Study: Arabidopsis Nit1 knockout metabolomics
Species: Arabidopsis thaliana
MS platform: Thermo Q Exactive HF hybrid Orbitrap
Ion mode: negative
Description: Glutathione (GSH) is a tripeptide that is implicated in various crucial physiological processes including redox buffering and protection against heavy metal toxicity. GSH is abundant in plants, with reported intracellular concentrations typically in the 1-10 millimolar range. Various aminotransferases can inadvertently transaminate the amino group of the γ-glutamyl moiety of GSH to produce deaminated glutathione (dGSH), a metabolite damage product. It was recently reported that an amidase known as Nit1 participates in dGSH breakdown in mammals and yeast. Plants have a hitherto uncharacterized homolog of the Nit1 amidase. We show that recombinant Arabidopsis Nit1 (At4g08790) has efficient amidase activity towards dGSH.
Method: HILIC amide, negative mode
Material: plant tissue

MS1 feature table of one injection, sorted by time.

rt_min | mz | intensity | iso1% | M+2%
8.56 | 204.051 | 4.4e5 | - | -
8.56 | 211.024 | 3.7e5 | - | -
8.56 | 103.002 | 3.7e5 | - | -
8.56 | 85.028 | 3.6e5 | - | -
8.56 | 271.010 | 3.4e5 | - | -
8.56 | 345.045 | 3.1e5 | - | -
8.57 | 221.030 | 3.3e6 | 8 | 12
8.57 | 235.046 | 2.1e6 | - | -
8.57 | 163.024 | 2.1e6 | - | -
8.57 | 209.012 | 1.4e6 | - | -
8.57 | 234.025 | 9.6e5 | - | -
8.57 | 265.057 | 9.0e5 | - | -
8.57 | 118.997 | 7.3e5 | - | -
8.57 | 197.989 | 7.0e5 | - | -
8.57 | 217.083 | 6.4e5 | - | -
8.57 | 389.058 | 6.0e5 | - | -
8.57 | 209.030 | 5.2e5 | - | -
8.57 | 520.165 | 3.9e5 | - | -
8.57 | 549.139 | 3.3e5 | - | -
8.57 | 344.110 | 3.3e5 | - | -
8.57 | 413.117 | 3.2e5 | - | -
8.57 | 363.021 | 3.1e5 | - | -
8.58 | 131.034 | 5.0e6 | - | -
8.58 | 241.047 | 2.0e6 | 14 | -
8.58 | 91.002 | 1.8e6 | - | -
8.58 | 225.004 | 7.5e5 | - | -
8.58 | 331.088 | 5.6e5 | - | -
8.58 | 150.048 | 4.1e5 | - | -
8.58 | 168.990 | 3.5e5 | - | -
8.58 | 455.098 | 3.4e5 | - | -
8.58 | 112.984 | 3.6e5 | - | -
8.58 | 361.099 | 3.1e5 | - | -
8.59 | 182.996 | 2.9e6 | - | -
8.59 | 332.083 | 4.3e5 | - | -
8.59 | 100.932 | 3.1e5 | - | -
8.60 | 254.982 | 9.0e5 | - | -
8.60 | 213.078 | 3.6e5 | - | -
8.60 | 116.006 | 4.5e5 | - | -
8.60 | 100.932 | 4.2e5 | - | -
8.61 | 148.060 | 1.4e6 | - | -
